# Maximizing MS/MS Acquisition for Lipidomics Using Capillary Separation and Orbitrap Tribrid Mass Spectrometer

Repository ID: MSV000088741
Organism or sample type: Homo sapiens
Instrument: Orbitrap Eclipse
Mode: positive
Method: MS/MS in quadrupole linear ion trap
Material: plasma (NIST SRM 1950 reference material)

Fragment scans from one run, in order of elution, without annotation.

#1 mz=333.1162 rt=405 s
80.9341 1.00
90.9550 0.21
98.9730 0.07
123.0750 0.09
128.8800 0.15
135.0000 0.41
149.0060 0.09
166.9071 0.10
189.0090 0.07
196.9780 0.17
202.0410 0.08
206.9010 0.13
215.0350 0.07
216.0180 0.09
264.9710 0.17
272.9920 0.09
274.9810 0.08
287.0161 0.07

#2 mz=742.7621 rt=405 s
216.8660 1.00
218.8600 0.42
226.9650 0.68
276.9080 0.14
286.9940 0.14
288.7710 0.12
334.8841 0.15
344.7940 0.31
345.2451 0.11
352.7751 0.21
354.6650 0.17
356.7680 0.14
366.7931 0.12
402.9271 0.33
411.0020 0.18
412.7230 0.18
413.1511 0.12
470.8961 0.14

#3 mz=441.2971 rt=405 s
57.9761 0.10
74.0400 0.13
80.9581 0.26
99.0350 1.00
102.1320 0.85
123.1130 0.31
135.0780 0.13
140.1540 0.45
159.0940 0.08
184.0920 0.42
189.0001 0.11
202.1351 0.13
202.9980 0.11
242.9681 0.09
314.9990 0.21
341.1600 0.19
351.9490 0.32
352.2931 0.16

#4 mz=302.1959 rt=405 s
80.9490 0.14
90.9921 0.25
98.9820 0.14
102.0210 1.00
103.0301 0.47
123.1140 0.33
124.1000 0.34
166.8710 0.21
175.0740 0.21
177.0331 0.26
188.9540 0.12
202.2241 0.15
203.0410 0.16
206.9220 0.22
235.0011 0.35
242.9010 0.20
245.0320 0.59
285.0591 0.22

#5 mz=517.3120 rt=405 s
91.0300 0.09
102.0990 0.46
123.1550 0.12
142.0300 0.06
168.1201 0.05
200.1190 0.17
221.1030 0.12
224.8860 0.07
225.1950 0.10
226.8160 0.05
239.1690 0.08
257.1381 0.18
302.2621 0.22
328.1111 0.06
381.1990 0.06
384.2040 0.08
449.3070 0.42
517.3190 1.00

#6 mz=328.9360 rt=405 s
64.9211 0.11
81.0220 0.46
82.9020 0.14
98.9670 0.58
104.9990 0.10
123.0370 0.18
135.0330 1.00
137.1110 0.12
143.0180 0.12
162.8831 0.14
182.9660 0.14
197.0200 0.14
203.0121 0.68
221.0790 0.13
242.7530 0.09
255.0700 0.24
268.9240 0.12
270.9240 0.49

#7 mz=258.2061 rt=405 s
56.9710 0.17
57.9211 1.00
81.0490 0.19
84.1011 0.26
85.0881 0.12
99.1081 0.11
101.0881 0.70
102.0640 0.30
118.1060 0.31
123.1290 0.56
145.0650 0.26
158.0860 0.85
199.9751 0.17
201.0321 0.19
202.0850 0.10
230.0760 0.11
239.9050 0.25
240.2930 0.15

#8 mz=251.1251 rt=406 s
56.9120 0.13
58.9030 1.00
80.9880 0.06
94.9840 0.10
98.9741 0.18
105.1120 0.05
120.0151 0.08
123.1101 0.04
132.9611 0.04
134.9500 0.21
149.0000 0.19
152.9171 0.07
162.9810 0.04
190.9250 0.13
192.9941 0.04
205.0320 0.04
222.8521 0.04
233.0361 0.10

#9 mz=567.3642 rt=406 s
84.0901 0.03
102.1210 0.02
123.1280 0.04
158.8831 0.01
166.1040 0.04
202.0961 0.06
216.1800 0.04
284.1251 0.10
285.1230 0.06
311.0500 0.01
327.1130 0.01
353.2100 0.02
367.0851 0.03
431.1660 0.02
445.2341 0.03
485.3290 0.38
487.2670 0.02
567.3591 1.00

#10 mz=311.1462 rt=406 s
57.0181 0.06
73.0031 0.21
80.9731 0.07
91.0520 0.25
109.0701 0.05
123.0371 0.07
134.9810 0.17
163.1250 0.05
175.1001 0.50
184.8610 0.05
221.0480 0.97
223.0460 0.06
225.0511 0.48
231.0201 0.10
239.0100 1.00
242.9281 0.27
251.2020 0.05
253.0641 0.10

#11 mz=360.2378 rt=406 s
61.9520 0.06
72.9640 0.08
81.0090 0.09
99.1011 0.21
102.0871 1.00
114.9620 0.05
123.1391 0.34
142.0741 0.06
146.0600 0.07
159.0230 0.39
163.0070 0.09
163.9930 0.07
176.0361 0.20
184.2130 0.05
203.1000 0.05
216.0571 0.53
220.1330 0.06
260.1601 0.33

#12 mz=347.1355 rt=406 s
80.9540 0.58
82.9840 0.19
91.0001 0.43
108.0710 0.20
123.0710 0.10
142.9650 0.20
158.9371 0.12
206.1540 0.08
210.9780 0.12
218.9960 0.08
224.0641 0.21
230.9800 0.08
246.0440 0.12
247.1450 0.26
278.8571 0.18
286.9330 0.07
289.0140 0.15
347.1310 1.00

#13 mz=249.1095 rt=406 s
56.9901 0.11
57.9740 0.48
81.0510 0.55
84.0360 0.54
98.9940 0.66
100.9930 0.23
102.0770 0.40
115.0320 0.23
123.0480 0.46
134.1470 0.12
143.0290 0.15
145.0180 0.65
159.0311 0.30
194.1120 0.14
202.1510 1.00
204.1080 0.19
216.1810 0.16
232.2030 0.12

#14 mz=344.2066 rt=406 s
86.1140 0.12
87.0010 0.03
89.0440 0.05
102.0790 0.06
123.1121 0.18
133.0680 0.06
143.1280 0.03
144.0800 0.22
150.0150 0.05
162.9000 0.03
163.9080 0.07
170.0880 0.04
202.1060 0.04
203.0891 1.00
216.1180 0.06
218.0611 0.03
220.1770 0.04
246.0880 0.03

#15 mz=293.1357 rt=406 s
56.9421 0.15
57.9751 0.19
61.9450 0.14
81.0311 0.49
84.0891 0.13
90.8851 0.17
101.0321 0.36
102.0090 0.84
105.0051 0.41
123.0561 0.69
143.0780 0.39
145.0410 0.32
152.0200 0.10
193.1320 0.59
202.0990 1.00
224.9160 0.42
235.0240 0.19
242.8940 0.41

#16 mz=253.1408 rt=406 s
57.0730 0.73
80.9920 0.60
83.1041 0.34
88.9830 0.30
91.0290 0.38
95.1200 0.34
98.9560 0.97
116.9781 0.36
126.9511 0.51
135.0220 0.98
140.9660 0.90
179.1110 0.62
184.8680 0.75
194.9291 0.34
197.1130 1.00
213.0030 0.78
235.1560 0.61
236.1241 0.39

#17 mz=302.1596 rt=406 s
57.9341 0.12
61.9860 0.09
81.0181 0.09
84.0510 0.04
85.9891 0.06
99.0841 0.26
102.0820 1.00
123.0790 0.40
128.1250 0.04
144.9880 0.06
162.0311 0.08
170.0391 0.06
176.0551 0.10
179.0430 0.05
184.2061 0.02
202.2010 0.26
213.1071 0.04
241.9980 0.02

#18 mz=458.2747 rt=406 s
80.8870 0.11
84.0100 0.08
88.0381 0.09
102.0380 0.31
123.1290 0.55
145.0121 0.07
184.1040 0.09
185.1600 0.08
200.1121 0.08
202.0701 0.74
216.0961 0.09
217.9770 0.10
258.1590 1.00
270.9660 0.08
284.0850 0.30
358.1601 0.09
363.9181 0.08
400.2080 0.09

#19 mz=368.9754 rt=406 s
82.9320 0.07
90.9750 0.14
96.8640 0.12
105.0201 0.23
149.0750 0.88
166.9980 0.75
172.9621 0.06
174.9920 0.09
225.0210 0.06
232.9830 0.24
240.8250 0.13
242.9700 0.11
250.8951 0.06
281.1010 0.19
283.0140 0.08
299.0120 1.00
301.0040 0.17
327.0780 0.15

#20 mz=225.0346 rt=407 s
54.9351 0.70
56.9281 0.03
68.9600 0.02
78.9650 0.08
81.0850 0.29
83.0851 0.03
99.0610 0.03
104.9660 1.00
117.0191 0.11
123.1030 0.02
147.0640 0.06
197.0881 0.02
207.1010 0.03
208.9480 0.03

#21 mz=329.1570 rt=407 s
80.8811 0.40
83.0340 0.10
99.0100 0.62
105.0480 0.13
123.0950 0.37
135.0070 1.00
137.0330 0.16
148.9250 0.11
162.9580 0.18
181.0251 0.13
183.0031 0.23
197.0680 0.23
203.0170 0.95
240.0210 0.14
243.0110 0.10
255.0780 0.31
270.8300 0.15
271.1811 0.11

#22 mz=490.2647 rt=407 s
80.9070 0.14
84.1140 0.08
91.0051 0.15
99.0070 0.13
102.0751 0.61
123.0280 0.38
158.9750 0.12
160.0151 0.17
175.9990 0.15
184.1680 0.18
189.1980 0.14
216.0390 0.09
226.0331 0.10
227.9381 0.12
246.1201 1.00
285.9911 0.10
390.1630 0.24
427.1580 0.10

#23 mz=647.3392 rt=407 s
81.0320 0.05
84.0950 0.06
158.9490 0.07
176.0150 0.05
190.9751 0.05
202.1520 0.09
203.0010 0.05
216.1640 1.00
242.1010 0.05
255.0180 0.04
386.3180 0.07
393.2270 0.04
433.1971 0.51
433.7931 0.06
459.3801 0.05
539.8680 0.05
547.2740 0.07
600.3550 0.05

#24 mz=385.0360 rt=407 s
73.0601 0.16
80.9610 0.13
91.0580 0.18
99.1011 0.08
102.1080 0.24
123.1141 0.10
149.0000 0.21
167.0490 0.17
184.1800 0.08
191.0170 0.27
202.0580 0.09
221.0661 0.40
225.0520 1.00
227.0570 0.15
239.0710 0.45
249.0410 0.46
295.1200 0.14
299.0630 0.27

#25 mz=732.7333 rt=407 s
80.9070 0.17
216.8470 1.00
219.0541 0.21
226.9020 0.22
264.7230 0.14
266.7870 0.30
276.7890 0.12
334.9220 0.19
356.9021 0.18
392.8560 0.28
400.7681 0.12
402.7580 0.31
414.7700 0.25
460.7270 0.21
470.8070 0.12
482.7130 0.15
538.6880 0.14
576.9001 0.13

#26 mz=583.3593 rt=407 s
80.9210 0.07
84.1010 0.05
86.0341 0.05
102.1280 0.06
123.1320 0.23
158.8630 0.05
168.1520 0.32
202.1210 0.21
215.7730 0.06
216.1151 1.00
282.2521 0.05
286.1170 0.04
298.2090 0.27
311.0800 0.08
369.2531 0.61
432.8980 0.05
524.3530 0.08
553.3091 0.07

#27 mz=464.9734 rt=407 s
81.0141 0.27
82.9250 0.08
90.9881 0.13
135.0100 1.00
200.9641 0.09
202.9910 0.12
216.9140 0.35
230.8490 0.15
260.7730 0.08
261.1290 0.07
270.9840 0.45
282.9140 0.09
288.9740 0.07
298.9310 0.11
329.0180 0.27
338.9810 0.07
346.8960 0.08
350.7900 0.09

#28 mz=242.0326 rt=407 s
57.0150 0.12
80.9960 0.11
85.9990 0.69
99.0420 0.19
100.9510 0.25
104.9640 0.10
114.0791 0.32
115.0310 0.10
126.0700 0.62
128.1020 0.11
157.8990 1.00
160.0811 0.39
164.0260 0.11
168.0770 0.88
175.9890 0.40
213.9621 0.12
216.0011 0.78
234.0380 0.15

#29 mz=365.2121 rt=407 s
80.9591 0.56
90.9890 0.85
102.1100 0.41
123.0420 0.41
135.0540 0.31
143.0720 0.34
161.0320 0.89
188.9740 1.00
191.0560 0.57
193.1041 0.41
202.0060 0.68
208.9471 0.36
229.0630 0.31
243.0860 0.39
244.9320 0.63
248.9950 0.97
296.7900 0.30
306.9940 0.45

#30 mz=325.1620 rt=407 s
57.0080 0.25
80.9680 0.49
82.9600 0.27
86.0130 0.27
90.9940 0.31
140.9450 0.25
181.0940 0.22
188.9910 1.00
193.1450 0.52
205.1070 0.20
206.9760 0.40
251.1181 0.24
257.0150 0.36
262.0301 0.26
265.1810 0.19
266.8630 0.20
267.2250 0.24
307.1230 0.31

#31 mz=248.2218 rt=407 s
54.8920 0.02
56.9400 0.12
68.9790 0.04
70.0030 0.04
88.1191 0.12
89.0010 0.02
106.0981 1.00
111.0641 0.03
120.0071 0.07
128.1560 0.03
142.0490 0.02
159.9700 0.11
164.0580 0.05
171.0101 0.03
190.0180 0.02
204.0910 0.06
221.8341 0.05
230.0121 0.07

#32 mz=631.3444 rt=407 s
90.9390 0.15
102.0210 0.26
122.9810 0.21
159.0221 0.13
202.1230 0.30
216.1160 0.99
246.1390 0.18
247.0271 0.15
256.1220 0.24
284.0340 0.13
301.1030 0.18
314.2450 1.00
329.0211 0.25
371.3061 0.59
417.0840 0.16
442.3560 0.57
498.2591 0.12
613.1980 0.15

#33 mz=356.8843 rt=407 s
73.0350 0.09
80.9640 0.41
90.9601 1.00
99.0530 0.11
104.9930 0.26
115.1070 0.11
123.0640 0.34
143.0190 0.61
159.0090 0.26
163.0000 0.16
202.1320 0.27
216.1450 0.57
220.9270 0.87
240.8720 0.20
250.1620 0.31
286.9940 0.12
288.9700 0.32
298.9831 0.14

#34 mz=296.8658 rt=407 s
64.8980 0.10
73.0110 0.22
78.8880 0.08
80.8940 0.34
83.0470 0.11
88.9440 0.06
91.0990 0.74
161.0080 0.52
170.8931 0.16
224.9720 0.29
225.9890 0.15
227.0201 1.00
228.9620 0.18
237.0211 0.07
238.9430 0.14
278.9410 0.07
281.0941 0.13
283.1470 0.12

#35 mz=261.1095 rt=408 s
56.9741 0.06
80.9530 0.92
82.9301 0.11
84.0290 0.03
95.0630 0.03
104.9380 0.03
121.0040 0.03
123.0900 0.03
133.1340 0.06
134.9790 1.00
144.9310 0.03
159.1160 0.05
160.9621 0.04
177.1450 0.04
203.1670 0.14
217.1070 0.04
219.0170 0.05
242.8260 0.05

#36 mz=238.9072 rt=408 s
44.9120 0.16
56.9160 0.07
64.9080 0.06
72.9260 0.26
81.0490 0.07
89.0641 0.14
90.9760 0.48
92.0380 0.07
105.0490 0.13
109.0811 0.06
111.0561 0.05
121.0270 0.05
122.9881 0.06
129.9940 0.06
133.0680 0.09
165.1100 0.05
166.9600 0.05
221.0880 1.00

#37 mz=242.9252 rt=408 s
56.9491 0.15
61.9980 0.15
66.9851 0.06
81.0360 0.22
85.0720 0.13
99.1330 0.04
102.1031 1.00
102.9670 0.09
116.1580 0.06
123.0781 0.35
128.0820 0.05
143.0690 0.33
144.9491 0.12
148.9521 0.05
169.0860 0.05
193.1821 0.16
202.1340 0.29
224.9510 0.04

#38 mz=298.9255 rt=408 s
56.9940 0.10
64.9590 0.10
80.9990 0.45
83.0150 0.11
91.0060 0.25
104.9520 1.00
123.0670 0.12
163.0381 0.41
213.1270 0.07
222.8510 0.07
229.0620 0.10
230.9731 0.13
239.1060 0.09
240.8620 0.38
248.7590 0.08
280.8430 0.28
281.2380 0.11
283.0760 0.13

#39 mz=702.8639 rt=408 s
90.9361 0.07
158.8970 0.15
216.9371 0.04
227.0051 1.00
294.8651 0.10
304.9800 0.03
312.8720 0.04
314.8000 0.04
362.8621 0.20
372.8841 0.04
382.8830 0.03
430.7140 0.04
431.0821 0.04
448.7050 0.03
451.0100 0.03
460.9481 0.03
498.7111 0.03
508.9980 0.04

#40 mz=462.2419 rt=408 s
73.0060 0.14
84.0530 0.20
91.0380 0.14
123.0570 0.10
149.0031 0.11
166.1250 0.18
166.9250 0.10
199.9990 0.04
210.0940 0.04
216.0450 0.07
223.0570 0.06
224.8500 0.04
247.9930 0.06
298.2141 1.00
340.9550 0.18
358.9290 0.91
429.1390 0.30
445.1310 0.05

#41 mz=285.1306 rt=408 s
56.9820 0.03
62.8870 0.02
71.0640 0.02
80.9260 1.00
84.0340 0.02
85.0611 0.02
90.9250 0.34
98.9921 0.04
117.0630 0.02
123.1490 0.05
135.0770 0.04
144.1320 0.02
148.9530 0.12
158.8860 0.04
216.9281 0.04
224.9310 0.03
243.0690 0.02
268.9100 0.06

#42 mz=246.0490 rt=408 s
61.9080 0.20
68.9920 0.14
72.9211 0.26
84.0260 0.47
85.0980 0.22
99.0581 0.52
101.0011 0.36
102.0920 1.00
115.0610 0.28
119.9880 0.13
123.0380 0.14
145.0091 0.22
146.0280 0.29
161.9191 0.19
164.0260 0.23
189.0210 0.46
204.0090 0.24
217.9360 0.10

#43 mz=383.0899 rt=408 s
80.9620 0.16
82.9100 0.05
125.9530 0.11
134.9651 0.18
188.9960 0.09
198.9610 0.05
202.9720 1.00
206.9160 0.05
216.0880 0.16
241.9561 0.35
246.9940 0.13
256.8770 0.05
259.9920 0.09
266.7860 0.05
314.8400 0.05
322.9330 0.10
324.9341 0.09
342.9300 0.07

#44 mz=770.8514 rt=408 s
90.9410 0.06
158.8940 0.12
216.7621 0.09
226.9211 1.00
256.8800 0.05
294.9781 0.09
322.9920 0.05
362.8420 0.23
372.8550 0.04
380.9671 0.04
390.7500 0.06
428.7810 0.05
430.9900 0.14
440.7570 0.04
448.6880 0.05
566.8630 0.05
576.5480 0.07
577.0961 0.06

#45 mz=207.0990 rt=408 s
80.9510 1.00
88.9851 0.03
90.9640 0.10
95.0950 0.03
105.0690 0.06
107.0660 0.04
119.0820 0.03
125.0150 0.04
133.0231 0.06
147.0880 0.08
149.0900 0.04
150.9660 0.03
160.9651 0.03
163.0101 0.06
164.0020 0.21
164.9760 0.09
166.0121 0.20
189.2310 0.05

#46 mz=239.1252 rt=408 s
44.9491 0.29
56.9711 0.09
69.0130 0.07
73.0120 0.26
81.0410 0.10
89.0780 0.24
91.0490 0.48
105.0540 0.11
109.0050 0.07
111.0240 0.10
123.0571 0.16
133.0600 0.12
137.0641 0.06
162.9471 0.10
164.9750 0.13
179.0721 0.08
192.9160 0.08
221.0361 1.00

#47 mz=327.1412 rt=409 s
64.9181 0.16
80.9441 0.24
82.9360 0.09
88.9850 0.05
98.9670 0.42
123.0510 0.10
136.9601 0.06
142.8970 0.06
152.9431 0.08
164.0320 0.09
174.9880 0.09
188.9010 0.06
191.0590 1.00
230.9760 0.05
233.0681 0.15
259.1360 0.11
267.0850 0.08
268.9130 0.09

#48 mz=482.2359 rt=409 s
83.9920 0.07
90.9790 0.07
102.0830 0.06
123.1330 0.06
134.8510 0.05
158.9740 0.05
161.9620 0.08
166.1561 0.13
176.0630 0.07
184.1600 0.36
210.0690 0.21
216.9220 0.05
285.8760 0.05
298.1850 0.67
328.1671 0.08
382.0140 0.05
414.1040 0.06
482.2390 1.00

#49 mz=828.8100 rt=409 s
90.9031 0.08
158.9241 0.13
216.8690 0.73
226.8951 1.00
294.7640 0.09
300.9810 0.08
352.7010 0.24
353.0731 0.28
362.9290 0.18
420.7220 0.30
421.0640 0.10
430.8340 0.15
436.7930 0.08
460.8620 0.10
488.6790 0.12
518.5820 0.10
629.0060 0.09
668.7950 0.07

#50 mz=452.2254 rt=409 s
80.8700 0.08
98.9591 0.08
120.0590 0.10
123.1540 0.15
143.1180 0.13
157.8741 0.05
166.0630 0.23
200.1640 0.08
202.0450 0.07
210.0260 0.08
248.0830 0.30
298.2870 1.00
310.8460 0.07
315.8030 0.10
316.2461 0.11
334.0280 0.05
391.9861 0.06
408.1400 0.06

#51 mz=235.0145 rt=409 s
57.0070 1.00
68.9790 0.04
81.0740 0.08
86.0760 0.15
90.9030 0.04
95.1330 0.08
98.8990 0.09
100.9920 0.05
102.1090 0.15
107.1000 0.04
109.0520 0.04
121.1561 0.04
123.0660 0.22
161.0740 0.04
175.1201 0.06
179.1241 0.92
207.1080 0.05
217.0390 0.09

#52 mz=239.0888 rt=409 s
72.9730 0.18
74.0320 0.13
80.9450 0.17
89.0510 0.14
90.9400 0.53
98.9860 0.39
103.0510 0.13
104.9791 0.13
116.9570 0.33
134.9400 0.12
141.0230 0.21
155.9840 0.24
158.0360 0.22
168.0220 0.12
168.9951 0.31
212.0310 0.18
214.1400 0.24
222.0770 1.00

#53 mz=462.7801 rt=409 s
80.9781 0.36
90.9530 0.25
102.1011 0.43
123.0871 0.47
134.0030 0.55
142.9800 0.42
202.1051 0.50
210.0851 0.33
216.1171 0.31
226.1310 0.25
234.0530 0.27
250.0811 0.54
260.0180 0.93
269.9410 0.31
327.9800 0.36
334.7820 0.74
345.8840 0.27
360.9670 1.00

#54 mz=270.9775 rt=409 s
80.9150 0.08
82.9731 0.06
88.0461 0.03
90.9690 0.05
102.0620 0.03
105.0210 0.40
116.9301 0.09
123.0461 0.06
134.9720 1.00
144.9380 0.04
164.9410 0.04
197.0040 0.02
202.9750 0.12
212.9800 0.03
221.0060 0.05
224.9960 0.02
228.8940 0.02
242.9650 0.05

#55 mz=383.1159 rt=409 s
80.9500 0.09
126.0540 0.06
134.9890 0.16
189.0170 0.07
203.1001 1.00
216.0020 0.09
241.9821 0.23
246.7520 0.07
247.1230 0.05
256.8820 0.04
260.0291 0.05
265.0221 0.04
267.0300 0.04
268.9420 0.05
314.9211 0.08
322.8611 0.05
324.9030 0.05
342.7880 0.05

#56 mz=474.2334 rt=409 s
80.9840 0.05
90.8610 0.03
102.0381 0.06
123.0701 0.32
134.0530 0.09
158.8930 0.13
176.1720 0.07
202.1051 0.05
203.0010 0.04
210.1570 0.03
216.1290 1.00
220.0400 0.05
242.0470 0.03
260.0620 0.65
270.0710 0.07
353.8311 0.03
406.0351 0.03
414.1320 0.03

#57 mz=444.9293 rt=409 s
73.0220 0.23
80.9230 0.14
91.0331 0.60
104.9761 0.40
134.9740 0.26
148.9990 0.23
158.9440 0.28
166.9750 0.19
172.9080 0.39
191.0140 0.17
226.9320 0.27
240.9930 0.68
249.0350 0.15
270.9901 0.14
308.9830 0.34
325.0210 0.23
340.8970 0.14
358.9500 1.00

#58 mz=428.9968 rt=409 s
80.9420 0.19
90.9601 0.34
98.9041 0.65
104.9881 0.75
173.0150 0.35
224.9750 0.37
241.0190 1.00
242.8870 0.26
249.0470 0.35
292.7700 0.43
293.1400 0.32
302.8051 0.24
308.9040 0.21
310.8040 0.18
341.0461 0.19
359.0300 0.61
360.9740 0.24
370.8290 0.18

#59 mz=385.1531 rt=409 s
80.9591 0.41
91.0490 0.22
102.1010 0.21
123.0580 0.33
135.0130 1.00
143.0621 0.41
183.0170 0.33
191.0170 0.39
223.0780 0.32
224.9040 0.26
225.9750 0.19
226.8580 0.33
227.1840 0.26
239.0731 0.23
250.9570 0.28
255.1300 0.40
270.9750 0.19
328.9920 0.28

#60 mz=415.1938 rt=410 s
80.9361 0.48
82.9840 0.29
90.9721 1.00
119.0151 0.70
123.0840 0.20
142.9820 0.20
158.8781 0.50
209.0441 0.17
210.9361 0.31
218.9171 0.24
220.9191 0.56
227.0290 0.32
255.0750 0.22
278.9561 0.48
289.0090 0.51
344.9231 0.40
357.1470 0.18
415.1950 0.84

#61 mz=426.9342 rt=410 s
80.9370 0.49
82.9921 0.22
91.0080 0.26
96.9191 0.38
105.0141 0.66
134.9810 0.23
139.1070 0.35
172.9131 0.20
174.9990 0.31
185.0631 0.40
203.0430 1.00
216.8701 0.26
222.9700 0.31
230.9550 0.37
232.9100 0.83
240.8490 0.30
243.0170 0.23
290.9171 0.47

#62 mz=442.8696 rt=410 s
80.9631 0.19
82.9280 0.19
91.0011 0.53
123.0441 0.21
158.9380 0.32
166.9660 0.20
171.0320 0.48
191.0320 0.45
216.0941 0.17
221.0890 0.55
239.0310 1.00
248.9580 0.81
299.0680 0.24
306.8160 0.24
307.1731 0.17
342.7540 0.19
374.8810 0.23
385.1710 0.18

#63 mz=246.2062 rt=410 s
61.9960 0.15
69.0510 0.29
73.0300 0.23
83.9771 0.43
84.9440 0.16
98.9680 0.48
101.0010 0.45
102.1070 1.00
106.0180 0.17
115.0571 0.39
120.0360 0.17
123.0871 0.20
144.8930 0.23
146.1110 0.29
161.9380 0.35
163.9460 0.41
189.0960 0.39
204.0600 0.34

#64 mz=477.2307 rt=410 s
149.0310 0.49
150.0480 0.31
167.0050 0.46
167.9980 0.27
221.0190 0.62
222.1550 0.44
225.0361 0.91
226.0410 0.50
226.9670 0.22
239.1590 0.74
240.0421 0.81
295.1590 0.34
296.1170 0.69
299.0010 0.60
300.0441 0.77
314.0191 0.24
369.1841 0.27
370.1451 1.00

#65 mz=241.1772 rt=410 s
54.9530 0.05
56.9720 0.06
68.9970 0.06
80.9890 0.05
83.0171 0.05
84.9661 0.03
91.0190 0.21
95.0941 0.03
100.1080 0.08
104.9901 1.00
123.0970 0.05
142.1370 0.05
157.0671 0.03
183.0300 0.03
185.1510 0.03
197.0640 0.03
199.0010 0.03
223.0540 0.14

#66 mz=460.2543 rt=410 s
80.9870 0.06
102.0321 0.19
123.1011 0.37
144.9801 0.06
159.0150 0.17
167.0161 0.04
176.0730 0.05
189.0670 0.04
215.7541 0.05
216.1371 1.00
225.0680 0.05
239.0340 0.05
240.0180 0.04
242.0940 0.05
246.1521 0.90
300.0610 0.08
320.0941 0.10
360.1551 0.37

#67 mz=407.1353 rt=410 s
80.9680 0.13
82.8800 0.10
90.9691 0.14
104.9660 0.08
134.9821 1.00
158.8620 0.07
202.0961 0.06
203.0070 0.38
220.9730 0.07
231.0350 0.07
242.8810 0.06
270.9030 0.25
289.0540 0.10
293.0140 0.14
310.9290 0.06
338.6820 0.06
339.0760 0.12
348.9210 0.07

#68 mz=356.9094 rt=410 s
81.0161 0.38
82.9510 0.11
90.9530 1.00
104.9260 0.27
123.1510 0.46
143.1170 0.55
158.9880 0.26
162.9421 0.12
184.2310 0.14
202.1230 0.28
216.0780 0.57
220.8801 0.97
230.9830 0.16
240.9100 0.20
250.1740 0.41
270.9271 0.10
288.9790 0.36
299.0190 0.15

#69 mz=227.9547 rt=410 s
55.0061 0.52
55.9361 0.28
56.9330 0.09
59.9430 0.10
68.9990 0.13
73.0000 0.09
82.9790 0.17
84.0220 0.34
84.9730 0.10
86.9530 0.10
90.9000 1.00
91.9290 0.56
99.0361 0.14
101.0660 0.07
128.0600 0.09
144.9700 0.17
200.1051 0.26
218.1510 0.09

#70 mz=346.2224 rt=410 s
80.9600 0.59
90.9680 0.61
103.0490 0.56
108.0120 0.62
123.0441 0.52
124.0380 0.41
143.0421 0.42
145.0790 0.23
158.9630 0.38
189.0740 0.21
205.9951 0.21
210.9341 0.22
224.0780 1.00
246.0900 0.46
247.1270 0.89
278.9640 0.46
287.1300 0.21
288.9710 0.37

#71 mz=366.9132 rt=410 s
84.9810 0.18
91.0290 0.31
104.9861 0.84
134.9641 0.13
162.9250 0.33
172.9491 0.17
191.0000 0.23
226.0480 0.56
230.8050 0.24
231.1710 0.14
240.7660 0.27
241.1201 0.16
244.0150 1.00
248.9411 0.34
271.0320 0.23
298.9650 0.16
302.7430 0.10
308.9980 0.15

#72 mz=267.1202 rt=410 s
56.9680 0.08
68.9360 0.07
80.9010 0.61
83.0210 0.35
84.9420 0.09
88.9920 0.06
90.9680 0.06
98.9911 0.07
123.0080 0.07
133.0480 0.18
140.9861 0.23
193.0960 0.07
198.8970 0.07
209.0710 0.15
221.0601 0.06
225.0600 0.10
249.1560 0.08
267.1241 1.00

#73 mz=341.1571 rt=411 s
54.9750 0.18
72.9960 0.82
80.9670 0.27
82.9860 0.10
91.0130 0.99
98.9591 1.00
104.9480 0.15
123.0851 0.19
160.9320 0.12
183.0871 0.13
193.0820 0.14
204.9730 0.25
209.0591 0.29
244.8501 0.20
253.0590 0.16
272.9771 0.40
282.8590 0.10
325.0270 0.25

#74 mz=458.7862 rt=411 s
80.8680 1.00
90.9840 0.47
128.9021 0.48
135.0251 0.57
149.0571 0.56
167.1071 0.39
196.8710 0.54
206.9300 0.71
216.9160 0.58
221.0641 0.39
225.0650 0.56
239.0230 0.44
254.8360 0.45
264.9561 0.67
299.0690 0.49
322.7250 0.44
323.1730 0.38
391.0470 0.37
